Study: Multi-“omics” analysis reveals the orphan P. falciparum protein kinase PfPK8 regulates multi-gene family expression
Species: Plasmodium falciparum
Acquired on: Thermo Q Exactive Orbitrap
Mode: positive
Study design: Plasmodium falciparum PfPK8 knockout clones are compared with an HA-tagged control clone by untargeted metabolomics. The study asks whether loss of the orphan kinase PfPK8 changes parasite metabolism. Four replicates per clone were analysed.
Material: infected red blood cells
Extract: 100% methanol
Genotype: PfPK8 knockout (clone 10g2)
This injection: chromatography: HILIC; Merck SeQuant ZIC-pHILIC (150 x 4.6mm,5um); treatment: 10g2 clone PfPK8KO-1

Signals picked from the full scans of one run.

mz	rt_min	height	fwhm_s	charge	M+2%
442.185	15.14	7.6e5	15	-	-
231.059	15.14	4.8e5	7	-	-
360.061	15.14	4.6e5	10	-	-
411.056	15.14	4.5e5	7	-	-
661.162	15.14	2.9e5	10	-	-
566.138	15.14	2.9e5	8	-	-
124.087	15.14	2.3e5	17	-	-
767.110	15.14	2.2e5	10	-	-
279.003	15.14	2.0e5	8	-	-
629.325	15.14	1.8e5	11	-	-
260.053	15.14	1.8e5	10	-	-
227.138	15.14	1.8e5	7	-	-
137.046	15.16	3.7e5	12	-	-
339.252	15.16	3.1e5	14	-	-
264.040	15.16	2.9e5	10	-	-
779.119	15.16	2.7e5	7	-	-
98.984	15.16	2.3e5	6	-	-
132.065	15.16	1.8e5	14	-	-
378.071	15.18	1.3e6	11	1	-
245.562	15.18	9.2e5	9	2	-
133.074	15.18	2.6e5	5	-	-
340.314	15.18	2.6e5	13	-	-
505.177	15.18	1.9e5	7	-	-
275.088	15.18	1.7e5	7	-	-
184.042	15.18	1.6e5	10	-	-
258.144	15.18	1.5e5	5	-	-
481.108	15.19	1.0e6	10	1	-
579.145	15.19	8.8e5	9	1	-
156.091	15.19	4.3e5	26	-	-
461.188	15.19	3.9e5	9	-	-
315.095	15.19	3.4e5	13	-	-
407.141	15.19	2.8e5	9	-	-
224.128	15.19	2.7e5	131	-	-
157.074	15.19	2.2e5	28	-	-
760.584	15.19	1.9e5	14	-	-
452.360	15.19	1.6e5	39	-	-
363.151	15.21	1.3e6	7	1	-
122.586	15.21	1.1e6	17	-	-
265.114	15.21	1.1e6	8	-	-
112.050	15.21	7.5e5	10	-	-
116.034	15.21	7.4e5	11	-	-
231.135	15.21	6.7e5	5	-	-
87.055	15.21	5.0e5	9	-	-
184.101	15.21	4.5e5	5	-	-
719.205	15.21	4.3e5	9	-	-
323.120	15.21	3.4e5	10	-	-
156.063	15.21	3.3e5	17	-	-
421.157	15.21	3.1e5	10	-	-
134.058	15.21	2.9e5	8	-	-
837.160	15.21	2.8e5	7	-	-
194.118	15.21	1.9e5	139	-	-
453.054	15.21	1.7e5	13	-	-
204.123	15.21	1.7e5	5	-	-
386.166	15.21	1.7e5	8	-	-
229.155	15.21	1.6e5	370	-	-
239.106	15.22	5.8e5	4	-	-
247.166	15.22	3.6e5	295	-	-
136.590	15.22	3.0e5	10	-	-
171.017	15.22	2.6e5	11	-	-
399.144	15.22	2.3e5	10	-	-
371.036	15.22	2.2e5	11	-	-
246.181	15.22	1.8e5	11	-	-
697.100	15.22	1.6e5	6	-	-
248.149	15.22	1.6e5	7	-	-
195.065	15.22	1.5e5	5	-	-
289.159	15.24	3.8e5	19	-	-
133.051	15.24	3.5e5	5	-	-
130.086	15.24	1.7e5	19	-	-
244.139	15.24	1.7e5	9	-	-
732.273	15.24	1.3e5	7	-	-
87.044	15.25	1.2e6	5	-	-
155.043	15.25	1.1e6	16	-	-
205.082	15.25	6.7e5	11	-	-
511.097	15.25	5.4e5	14	-	-
253.080	15.25	2.6e5	15	-	-
278.099	15.25	2.4e5	12	-	-
746.568	15.25	1.7e5	20	-	-
184.046	15.25	1.7e5	5	-	-
302.900	15.25	1.6e5	8	-	-
788.614	15.25	1.2e5	9	-	-
86.060	15.27	8.9e5	4	-	-
359.156	15.27	6.3e5	10	-	-
262.104	15.27	3.3e5	12	-	-
592.212	15.27	2.5e5	9	-	-
343.306	15.27	2.3e5	6	-	-
147.113	15.27	1.5e5	10	-	-
290.160	15.27	1.3e5	20	-	-
668.263	15.29	1.4e5	8	-	-
231.078	15.30	3.9e5	3	-	-
340.225	15.30	3.5e5	7	-	-
169.086	15.30	2.3e5	9	-	-
246.145	15.30	2.0e5	9	-	-
195.123	15.30	2.0e5	7	-	-
236.124	15.30	2.0e5	9	-	-
363.080	15.30	1.9e5	6	-	-
523.154	15.30	1.7e5	7	-	-
204.134	15.30	1.7e5	10	-	-
340.806	15.30	1.5e5	6	-	-
452.118	15.30	1.2e5	6	-	-
104.078	15.32	7.1e5	13	-	-
